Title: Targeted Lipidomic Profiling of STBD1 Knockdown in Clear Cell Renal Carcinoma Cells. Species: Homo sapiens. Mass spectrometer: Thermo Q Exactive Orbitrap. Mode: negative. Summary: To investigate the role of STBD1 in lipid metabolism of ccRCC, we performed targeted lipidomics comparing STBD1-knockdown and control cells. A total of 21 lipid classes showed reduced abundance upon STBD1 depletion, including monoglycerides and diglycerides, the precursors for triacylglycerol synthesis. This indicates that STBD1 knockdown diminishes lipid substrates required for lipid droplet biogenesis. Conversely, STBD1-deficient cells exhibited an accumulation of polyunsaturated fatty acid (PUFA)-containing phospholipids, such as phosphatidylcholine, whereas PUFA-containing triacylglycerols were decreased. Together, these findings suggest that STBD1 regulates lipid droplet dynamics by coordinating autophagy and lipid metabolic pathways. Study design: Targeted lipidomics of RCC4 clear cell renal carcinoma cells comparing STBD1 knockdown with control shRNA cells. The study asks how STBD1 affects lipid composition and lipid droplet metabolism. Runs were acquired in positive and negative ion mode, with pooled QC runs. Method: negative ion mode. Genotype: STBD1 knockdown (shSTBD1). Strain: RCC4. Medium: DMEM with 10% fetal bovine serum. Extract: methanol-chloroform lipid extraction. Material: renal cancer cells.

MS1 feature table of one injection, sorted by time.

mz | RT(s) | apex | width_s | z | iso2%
1387.9643 | 937 | 2.1e4 | 11 | 1 | -
494.8364 | 937 | 1.5e4 | 102 | - | -
1499.9943 | 939 | 3.1e4 | 15 | 1 | -
1479.0127 | 940 | 5.8e4 | 21 | - | -
1439.9963 | 942 | 1.0e5 | 8 | 1 | 45
1413.9801 | 942 | 6.7e4 | 11 | 1 | -
1461.9768 | 942 | 3.9e4 | 8 | 1 | -
1435.9633 | 942 | 2.4e4 | 10 | 1 | -
774.8000 | 942 | 1.6e4 | 37 | - | -
218.7783 | 942 | 1.4e4 | 24 | - | -
248.9867 | 944 | 3.1e4 | 203 | - | -
585.8307 | 944 | 1.3e4 | 26 | - | -
1467.0154 | 945 | 1.6e4 | 15 | - | -
277.1446 | 945 | 1.3e4 | 36 | - | -
365.8879 | 945 | 1.2e4 | 10 | - | -
313.8809 | 945 | 1.2e4 | 105 | - | -
1423.9620 | 948 | 6.5e4 | 11 | 1 | -
1375.9651 | 948 | 5.9e4 | 10 | 1 | 46
1585.9551 | 948 | 3.8e4 | 8 | 1 | -
1397.9463 | 948 | 2.7e4 | 10 | 1 | -
1575.9230 | 948 | 2.0e4 | 10 | 1 | -
1560.9559 | 948 | 1.9e4 | 11 | - | -
200.9396 | 948 | 1.8e4 | 59 | - | -
702.5164 | 948 | 1.4e4 | 151 | - | -
219.8451 | 950 | 1.1e5 | 211 | - | -
221.8422 | 950 | 8.1e4 | 196 | - | -
1517.9654 | 950 | 7.7e4 | 10 | 1 | 50
1543.9805 | 950 | 7.7e4 | 8 | 1 | -
805.6238 | 950 | 7.7e4 | 16 | 1 | 29
502.1382 | 950 | 4.8e4 | 47 | 1 | -
1533.9504 | 950 | 4.2e4 | 8 | 1 | 86
795.5952 | 950 | 4.2e4 | 10 | 1 | 49
1611.9656 | 950 | 4.0e4 | 10 | 1 | -
1507.9347 | 950 | 3.8e4 | 8 | 1 | 62
214.7828 | 950 | 2.7e4 | 31 | - | -
239.1287 | 950 | 2.6e4 | 91 | - | -
552.1206 | 950 | 2.3e4 | 57 | - | -
1491.9480 | 950 | 2.2e4 | 10 | 1 | -
1601.9368 | 950 | 1.9e4 | 7 | 1 | -
1653.9416 | 950 | 1.8e4 | 10 | - | -
253.1445 | 950 | 1.6e4 | 45 | - | -
405.2676 | 950 | 1.6e4 | 15 | - | -
354.9143 | 950 | 1.5e4 | 58 | - | -
232.9315 | 950 | 1.5e4 | 57 | - | -
489.2781 | 950 | 1.4e4 | 42 | - | -
212.7854 | 950 | 1.4e4 | 60 | - | -
830.5925 | 950 | 1.4e4 | 16 | - | -
275.1502 | 950 | 1.3e4 | 18 | - | -
207.1023 | 950 | 1.3e4 | 13 | - | -
221.8784 | 950 | 1.2e4 | 11 | - | -
243.1964 | 951 | 2.8e4 | 32 | - | -
491.3596 | 951 | 2.7e4 | 10 | - | -
1679.9590 | 951 | 2.3e4 | 8 | 1 | -
212.9105 | 951 | 1.8e4 | 20 | - | -
1670.9307 | 951 | 1.8e4 | 8 | - | -
345.1921 | 951 | 1.7e4 | 82 | - | -
225.0769 | 951 | 1.6e4 | 13 | - | -
269.1395 | 951 | 1.4e4 | 287 | - | -
270.2157 | 953 | 1.9e4 | 60 | - | -
1092.9022 | 955 | 1.2e5 | 11 | 1 | -
1082.8732 | 955 | 7.9e4 | 7 | 1 | 45
1480.0216 | 955 | 6.8e4 | 23 | 1 | 47
1502.0086 | 955 | 3.1e4 | 10 | 1 | -
564.8206 | 955 | 1.3e4 | 15 | - | -
281.2124 | 955 | 1.3e4 | 42 | - | -
1118.9179 | 956 | 1.0e5 | 7 | 1 | -
1108.8899 | 956 | 6.7e4 | 5 | 1 | 53
1415.9965 | 956 | 4.9e4 | 8 | 1 | 42
1463.9947 | 956 | 4.1e4 | 8 | 1 | -
315.8337 | 956 | 3.3e4 | 98 | - | -
743.4850 | 956 | 2.0e4 | 84 | - | -
1437.9807 | 956 | 1.8e4 | 10 | 1 | -
1531.9789 | 956 | 1.3e4 | 11 | - | -
1442.0117 | 958 | 1.0e5 | 10 | 1 | 37
1468.0289 | 958 | 1.7e4 | 10 | 1 | -
575.8635 | 960 | 1.3e4 | 20 | - | -
270.1583 | 960 | 1.2e4 | 11 | - | -
325.8626 | 961 | 2.2e4 | 132 | - | -
219.8783 | 963 | 1.5e4 | 109 | - | -
314.2422 | 963 | 1.4e4 | 237 | - | -
562.8241 | 963 | 1.2e4 | 10 | - | -
1425.9785 | 965 | 1.2e5 | 12 | 1 | -
1535.9626 | 965 | 3.7e4 | 10 | 1 | 61
1561.9541 | 965 | 2.6e4 | 8 | 1 | 53
241.1444 | 965 | 2.5e4 | 296 | - | -
205.9880 | 965 | 1.7e4 | 157 | - | -
1510.9528 | 965 | 1.5e4 | 10 | 1 | -
240.8707 | 965 | 1.4e4 | 44 | - | -
1086.8864 | 965 | 1.4e4 | 12 | - | -
210.0770 | 965 | 1.4e4 | 36 | - | -
496.1033 | 965 | 1.3e4 | 26 | - | -
1478.0083 | 966 | 1.6e5 | 10 | 1 | -
1452.9979 | 966 | 8.6e4 | 11 | - | -
1377.9798 | 966 | 7.2e4 | 10 | 1 | 39
1493.9653 | 966 | 4.8e4 | 10 | 1 | 43
1545.9958 | 966 | 3.7e4 | 13 | 1 | 75
1399.9632 | 966 | 3.4e4 | 8 | - | -
1519.9804 | 966 | 3.2e4 | 10 | 1 | -
1084.8893 | 966 | 2.6e4 | 13 | - | -
216.7803 | 966 | 2.4e4 | 15 | - | -
223.8392 | 966 | 2.3e4 | 36 | - | -
327.2178 | 966 | 2.2e4 | 39 | - | -
283.2645 | 966 | 2.2e4 | 283 | - | -
474.3098 | 966 | 1.9e4 | 79 | - | -
1613.9800 | 966 | 1.9e4 | 25 | 1 | -
1603.9491 | 966 | 1.8e4 | 8 | 1 | -
346.8823 | 966 | 1.7e4 | 19 | - | -
313.2021 | 966 | 1.5e4 | 73 | - | -
1629.9416 | 966 | 1.5e4 | 8 | - | -
554.1175 | 966 | 1.4e4 | 50 | - | -
317.8305 | 968 | 2.9e4 | 60 | - | -
1483.9380 | 968 | 2.4e4 | 8 | 1 | 53
1483.0450 | 968 | 2.2e4 | 11 | - | -
255.1238 | 968 | 1.5e4 | 68 | - | -
1681.9712 | 968 | 1.2e4 | 8 | 1 | -
562.1494 | 971 | 1.5e4 | 79 | - | -
1418.0117 | 973 | 3.8e4 | 10 | 1 | -
487.3222 | 973 | 2.1e4 | 201 | - | -
1445.0286 | 973 | 2.1e4 | 13 | - | -
1470.0416 | 973 | 2.0e4 | 10 | 1 | -
1439.9926 | 973 | 1.8e4 | 8 | - | -
309.1713 | 973 | 1.6e4 | 79 | - | -
297.8693 | 973 | 1.5e4 | 21 | - | -
616.7697 | 973 | 1.3e4 | 10 | - | -
211.0610 | 973 | 1.2e4 | 21 | - | -
393.8940 | 974 | 1.4e4 | 155 | - | -
1094.9174 | 976 | 8.3e4 | 10 | 1 | 29
239.9028 | 976 | 4.3e4 | 8 | - | -
207.1386 | 976 | 2.6e4 | 78 | - | -
1265.9815 | 976 | 1.8e4 | 129 | - | -
299.1865 | 976 | 1.6e4 | 50 | - | -
222.1575 | 976 | 1.5e4 | 13 | - | -
254.9168 | 976 | 1.5e4 | 42 | - | -
1112.9094 | 976 | 1.5e4 | 21 | - | -
298.2471 | 976 | 1.4e4 | 292 | - | -
633.4868 | 976 | 1.3e4 | 78 | - | -
327.2544 | 976 | 1.2e4 | 26 | - | -
223.0975 | 976 | 1.2e4 | 15 | - | -
1120.9338 | 978 | 7.3e4 | 6 | 1 | -
344.1356 | 978 | 3.0e4 | 93 | - | -
255.1601 | 978 | 2.2e4 | 153 | - | -
402.8851 | 978 | 2.0e4 | 8 | - | -
400.9093 | 978 | 2.0e4 | 65 | - | -
375.8780 | 978 | 1.6e4 | 29 | - | -
332.9221 | 978 | 1.4e4 | 19 | - | -
440.8896 | 978 | 1.4e4 | 10 | - | -
405.2681 | 978 | 1.2e4 | 34 | - | -
506.8610 | 978 | 1.2e4 | 6 | - | -
385.9526 | 979 | 1.6e4 | 11 | - | -
672.8598 | 979 | 1.2e4 | 24 | - | -
1432.0268 | 981 | 1.4e5 | 11 | 1 | 47
1459.0461 | 981 | 7.3e4 | 11 | 1 | -
1407.0139 | 981 | 3.3e4 | 10 | - | -
267.8481 | 981 | 2.5e4 | 97 | - | -
1521.9963 | 981 | 2.1e4 | 10 | - | -
1484.0551 | 981 | 1.6e4 | 19 | 1 | -
1106.8533 | 982 | 3.1e4 | 6 | - | -
554.1172 | 982 | 1.3e4 | 11 | - | -
579.8720 | 984 | 1.4e4 | 37 | - | -
734.4974 | 984 | 1.3e4 | 31 | - | -
784.8297 | 984 | 1.2e4 | 13 | - | -
704.8154 | 986 | 4.0e4 | 29 | - | -
608.7388 | 986 | 1.5e4 | 24 | - | -
221.0817 | 986 | 1.3e4 | 81 | - | -
498.9145 | 986 | 1.3e4 | 37 | - | -
570.8375 | 987 | 4.7e4 | 29 | - | -
580.8663 | 987 | 3.9e4 | 18 | - | -
626.7992 | 987 | 3.1e4 | 16 | - | -
1132.8676 | 987 | 3.1e4 | 6 | 1 | -
850.8193 | 987 | 2.1e4 | 52 | - | -
762.7734 | 987 | 1.5e4 | 19 | - | -
562.8240 | 987 | 1.5e4 | 21 | - | -
830.7612 | 987 | 1.5e4 | 26 | - | -
1565.9636 | 987 | 1.3e4 | 127 | - | -
730.8186 | 989 | 1.4e4 | 13 | - | -
860.8471 | 989 | 1.3e4 | 13 | - | -
484.7894 | 989 | 1.2e4 | 23 | - | -
502.8500 | 991 | 5.8e4 | 31 | - | -
714.8441 | 991 | 4.6e4 | 19 | - | -
638.8247 | 991 | 3.2e4 | 18 | - | -
628.7963 | 991 | 3.2e4 | 37 | - | -
527.8722 | 991 | 2.7e4 | 26 | - | -
696.7839 | 991 | 2.4e4 | 24 | - | -
764.7708 | 991 | 2.4e4 | 21 | - | -
957.8705 | 991 | 1.8e4 | 10 | - | -
548.7826 | 991 | 1.8e4 | 21 | - | -
930.8495 | 991 | 1.7e4 | 11 | - | -
840.7898 | 991 | 1.6e4 | 36 | - | -
832.7590 | 991 | 1.6e4 | 15 | - | -
653.8182 | 991 | 1.5e4 | 10 | - | -
842.7874 | 991 | 1.3e4 | 21 | - | -
504.8475 | 991 | 1.2e4 | 11 | - | -
383.8652 | 991 | 1.2e4 | 29 | - | -
511.8531 | 991 | 1.2e4 | 27 | - | -
724.8731 | 992 | 3.9e4 | 18 | - | -
1134.8831 | 992 | 3.5e4 | 13 | 1 | -
772.8023 | 992 | 2.9e4 | 31 | - | -
595.8595 | 992 | 2.5e4 | 29 | - | -
550.7804 | 992 | 2.4e4 | 24 | - | -
618.7674 | 992 | 1.9e4 | 24 | - | -
